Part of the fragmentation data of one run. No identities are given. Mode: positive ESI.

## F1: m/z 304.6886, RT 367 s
81.069 621
116.972 409
139.985 969
141.984 469
171.976 893
181.097 273
191.103 439
192.112 242
195.074 394
219.119 439
222.875 257
225.895 318
238.890 303
244.114 500
253.904 409
255.182 333
261.174 378
268.888 772
280.897 999
281.901 273
283.893 273
293.684 757
294.178 439
301.923 454
303.128 575

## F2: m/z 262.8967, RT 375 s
205.093 31
212.892 28
216.999 26
218.883 32
222.866 41
235.890 23
238.881 44
243.885 28
256.886 26
261.130 999

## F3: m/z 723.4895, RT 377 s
117.087 85
133.080 42
137.104 41
176.131 59
178.989 39
195.098 42
221.155 56
251.049 52
291.232 38
305.090 47
337.099 39
434.979 34
439.200 126
440.197 69
495.268 320
496.265 141
496.304 65
517.024 34
532.326 38
551.327 438
552.333 239
605.555 46
607.331 65
607.391 775
608.395 299
622.575 62
662.344 41
662.417 38
663.260 57
663.455 999
664.405 70
664.460 790
665.465 100
685.437 752
686.436 106
721.410 64

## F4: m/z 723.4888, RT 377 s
308.857 20
327.076 28
383.141 39
439.201 94
440.208 40
495.265 203
496.276 67
551.328 238
552.335 69
607.391 428
608.395 124
609.396 37
663.349 28
663.453 999
664.458 575
665.454 103
666.457 25
685.433 227
686.437 96

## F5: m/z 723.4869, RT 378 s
175.131 25
383.140 60
439.206 125
440.207 26
495.265 215
496.259 47
551.235 25
551.328 272
552.333 135
607.393 431
608.395 132
609.395 37
663.453 999
664.458 502
665.462 132
666.464 29
685.437 286
686.433 48

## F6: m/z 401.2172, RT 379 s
115.963 78
130.941 46
163.076 48
179.975 46
186.128 63
198.992 61
199.067 44
263.054 48
289.985 54
299.152 67
306.789 57
326.992 84
335.952 54
345.161 50
347.994 46
351.821 71
352.677 999
353.147 63
353.181 153
353.678 300
354.679 103
357.993 117
360.185 50
366.994 50
368.002 55
369.000 48
371.029 52
378.005 276
379.996 103
384.351 46
389.712 270
390.220 50
392.963 44
398.200 46
399.243 46
399.314 130

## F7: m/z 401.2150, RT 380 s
111.043 70
133.970 93
134.968 67
157.982 51
180.972 55
187.076 65
215.031 51
261.894 51
262.042 78
271.107 59
279.095 78
309.930 63
337.988 51
341.323 55
347.990 76
348.952 78
352.678 999
352.968 59
353.183 470
353.678 379
354.181 95
354.678 51
358.173 59
359.002 55
359.284 72
361.177 51
368.009 91
369.174 53
373.195 86
375.189 59
377.004 53
378.002 242
380.708 72
387.008 120
389.708 236
399.311 297

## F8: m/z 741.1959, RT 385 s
149.041 118
167.053 158
168.056 44
175.117 41
207.038 44
221.084 58
225.048 113
239.095 291
240.097 36
266.998 43
281.053 129
282.050 42
285.007 80
295.102 35
299.061 999
300.063 284
301.056 205
326.965 41
341.025 79
344.976 97
355.066 168
356.069 101
357.070 83
359.027 309
360.027 149
373.080 45
415.038 238
416.035 41
417.028 44
429.089 365
430.093 101
431.087 81
503.107 496
504.109 197
505.101 136
506.100 39

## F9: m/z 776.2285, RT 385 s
167.052 120
223.061 168
224.064 87
225.060 87
281.048 71
285.003 199
286.007 109
291.694 56
297.085 163
298.089 59
299.059 365
300.058 51
341.015 67
355.069 518
356.071 263
357.064 54
359.027 286
360.033 65
365.124 53
371.101 999
372.102 437
373.104 162
407.766 65
417.038 64
429.087 435
430.089 92
431.074 65
445.121 465
446.119 211
447.113 145
452.019 61
503.109 134
663.463 73
744.189 53
773.600 51
776.230 129

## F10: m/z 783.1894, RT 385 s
99.076 49
117.088 58
124.082 37
136.118 37
225.040 38
226.058 37
283.047 63
287.002 63
288.998 46
298.080 41
299.073 125
300.059 69
301.053 51
303.068 38
337.095 60
358.076 43
359.029 34
373.099 85
374.092 78
375.068 35
411.353 37
414.801 37
427.130 41
431.106 63
449.232 45
465.135 41
590.420 45
617.052 48
619.337 54
663.456 105
664.345 37
771.787 45
779.645 41
781.100 41
781.182 999
783.181 567

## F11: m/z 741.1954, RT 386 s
149.041 92
150.039 74
167.053 221
207.037 41
221.085 67
225.045 187
239.091 199
240.090 94
241.089 37
281.049 103
282.052 76
283.033 59
285.010 39
299.062 999
300.059 280
301.062 94
302.054 40
341.021 44
343.034 38
344.977 85
355.071 235
356.077 64
359.028 368
360.028 91
361.027 69
415.039 142
416.031 64
417.037 71
429.085 290
430.091 176
431.087 93
433.072 49
503.108 600
504.107 307
505.108 217
506.111 36

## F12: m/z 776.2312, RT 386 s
167.054 63
223.064 189
224.065 93
225.040 106
266.999 65
267.068 67
268.975 65
281.046 74
283.028 89
285.017 59
287.011 65
297.083 278
298.081 63
299.064 350
300.062 158
342.020 74
355.072 452
356.067 334
357.067 154
359.030 148
360.025 72
361.030 100
370.682 65
371.102 999
372.101 221
373.097 326
374.101 106
389.104 78
429.088 120
445.122 313
446.125 145
447.112 126
465.160 63
503.106 256
504.108 91
519.142 67

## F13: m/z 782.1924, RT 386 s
117.093 84
151.047 104
168.040 69
173.139 87
175.128 90
223.061 162
255.024 67
266.024 75
268.004 67
281.042 87
287.006 87
291.214 107
293.069 72
297.088 87
299.064 107
355.065 159
356.017 67
357.068 162
358.073 139
371.098 197
372.104 223
373.097 269
374.106 145
420.771 75
423.330 69
427.412 75
430.371 90
431.082 69
446.113 188
447.114 119
663.449 75
738.393 84
740.393 78
779.470 69
780.120 96
782.186 999

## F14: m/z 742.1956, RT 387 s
137.103 85
147.065 98
149.043 141
167.052 141
225.044 268
239.095 380
281.051 226
299.030 151
299.063 999
300.060 462
301.063 276
307.282 96
341.015 120
346.972 133
355.063 149
356.071 93
357.061 98
359.026 513
360.035 88
361.025 324
415.034 178
416.042 125
417.034 128
427.912 82
429.089 327
430.064 109
430.086 101
432.083 128
433.279 104
438.791 106
475.000 90
497.388 85
503.112 422
504.117 130
506.099 167
740.543 90

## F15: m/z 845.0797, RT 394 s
175.129 77
186.127 74
195.157 136
200.116 74
215.143 96
291.220 85
301.052 100
316.235 77
319.205 88
330.991 92
389.263 74
411.805 74
421.056 74
429.110 81
429.279 77
430.797 70
447.286 125
470.705 81
490.314 114
497.729 77
561.524 100
563.309 74
577.544 70
623.484 107
690.471 81
705.684 96
737.487 70
738.818 66
761.493 74
785.310 74
808.946 103
842.542 85
842.608 96
843.067 88
843.105 77
845.084 999

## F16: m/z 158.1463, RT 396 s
102.087 117
115.943 36
115.962 211
117.955 38
127.970 72
131.077 47
133.971 142
137.017 45
158.150 999

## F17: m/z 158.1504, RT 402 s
93.951 101
99.041 81
102.078 84
115.960 207
117.956 45
133.970 53
135.968 95
142.059 50
158.149 999

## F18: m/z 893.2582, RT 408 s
167.055 138
223.066 238
224.062 98
225.041 90
239.090 90
239.114 90
244.173 133
266.996 110
281.051 120
283.046 100
285.007 171
299.060 158
301.064 95
341.012 113
355.068 736
356.073 206
357.068 216
359.021 138
371.104 999
372.098 261
373.084 249
380.738 85
415.030 115
429.094 381
445.114 236
445.171 95
446.107 95
504.114 130
577.131 316
578.117 103
579.128 118
799.174 151
815.218 110
818.212 103
875.253 103
877.235 100

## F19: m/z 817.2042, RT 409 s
149.038 67
167.053 96
175.131 105
221.097 60
225.045 96
239.096 216
281.053 99
282.051 69
285.007 171
286.008 103
287.005 153
295.102 103
299.063 552
300.063 103
305.882 74
355.071 999
356.069 323
357.063 258
359.027 160
360.016 70
373.080 72
375.074 65
415.041 179
416.044 168
418.988 97
429.091 101
430.087 83
431.093 85
489.061 96
503.106 105
503.137 115
504.103 78
535.250 74
536.268 69
577.108 74
813.530 60

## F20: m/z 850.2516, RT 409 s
167.051 76
221.091 78
223.066 337
225.046 73
239.113 67
281.050 166
282.055 61
285.011 201
287.011 108
297.080 177
299.061 429
300.068 170
301.065 67
355.066 999
356.066 185
357.072 224
358.068 75
359.028 218
360.035 84
371.102 677
372.102 332
373.075 80
415.034 63
429.088 485
430.086 158
431.079 97
445.120 460
446.113 168
447.113 123
503.103 114
504.103 63
520.138 73
577.126 82
816.207 76
828.018 61
850.256 93

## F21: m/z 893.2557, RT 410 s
167.056 81
223.064 198
225.046 117
239.095 246
281.047 122
285.006 154
297.087 209
299.061 237
300.061 150
301.062 116
302.221 76
344.978 118
355.069 895
356.070 246
357.067 303
359.025 201
360.037 122
371.102 999
372.095 176
373.098 150
374.078 102
415.037 186
429.086 318
430.093 190
443.166 74
445.121 377
446.117 182
447.115 204
503.111 322
504.110 165
577.126 217
578.129 160
815.215 118
875.241 122
876.245 140
878.247 74

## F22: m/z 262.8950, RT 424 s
171.974 22
191.905 25
216.883 30
220.874 23
232.858 23
232.887 23
234.900 27
235.895 22
238.875 31
240.878 22
243.883 32
252.906 26
261.130 999

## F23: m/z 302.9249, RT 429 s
140.083 127
143.960 96
173.074 80
182.958 68
207.881 103
214.891 68
216.004 80
218.893 151
218.925 103
227.881 84
230.890 119
232.897 103
246.875 92
249.762 64
250.891 72
252.902 350
255.904 84
257.105 88
262.884 231
264.892 127
270.918 72
271.890 76
276.921 96
279.897 247
280.898 999
281.895 100
293.033 111
297.889 115
298.912 223
299.907 72
301.015 119
301.123 76
301.160 68

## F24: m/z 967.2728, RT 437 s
169.040 87
222.086 97
225.041 95
239.094 119
268.979 92
281.051 225
295.109 121
297.087 107
299.060 291
341.023 97
343.015 82
355.070 931
356.074 427
357.079 133
359.028 536
361.027 247
362.027 85
371.102 560
372.104 451
373.093 175
429.088 999
430.088 388
431.102 225
432.084 87
445.115 410
446.107 153
446.134 112
448.122 90
503.120 225
505.113 102
652.142 138
889.187 121
890.224 187
891.237 114
951.255 109
953.273 85

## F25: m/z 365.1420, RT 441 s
175.023 96
205.122 62
213.186 49
213.994 71
218.868 86
234.900 89
242.964 68
243.876 68
324.906 68
336.904 52
338.900 55
363.143 68
365.138 999

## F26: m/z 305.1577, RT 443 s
113.057 24
123.111 23
133.923 19
167.997 18
206.895 30
218.880 34
218.902 18
236.907 29
247.004 21
248.090 18
251.882 23
252.905 68
255.906 25
262.887 21
268.902 17
270.912 21
277.904 19
279.902 22
280.812 33
280.896 101
281.899 20
282.902 53
285.892 21
298.887 25
298.919 18
300.913 17
303.009 27
303.147 29
305.155 999

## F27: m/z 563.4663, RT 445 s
123.075 42
174.987 32
179.116 33
181.043 49
191.102 49
207.050 40
209.115 299
209.874 33
221.208 30
229.128 34
237.112 396
238.121 48
265.090 25
273.004 30
281.303 177
282.278 974
283.280 137
293.171 160
299.305 152
309.324 199
310.310 999
311.189 34
311.315 97
314.004 37
327.336 211
328.857 26
338.101 26
343.070 36
491.038 26
499.792 29
503.003 30
507.407 156
517.752 32
542.643 33
561.322 38
563.470 170

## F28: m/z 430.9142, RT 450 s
90.971 113
135.100 33
158.961 144
159.929 33
191.109 52
226.951 999
228.948 33
284.996 42
294.932 73
330.197 33
345.897 40
346.200 43
362.936 75
366.000 47
384.143 45
396.816 33

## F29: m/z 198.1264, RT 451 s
87.080 88
91.049 999
92.052 76
96.080 71
106.062 159
126.965 68
128.950 73
130.957 56
153.979 76
155.149 71
157.072 53
166.069 53
179.074 68
181.099 159
182.098 62
188.967 47
198.124 838

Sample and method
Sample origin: Homo sapiens
Mass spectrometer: maXis
Clinical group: healthy
Material: feces
Dataset: DrugMetabolism
Accession: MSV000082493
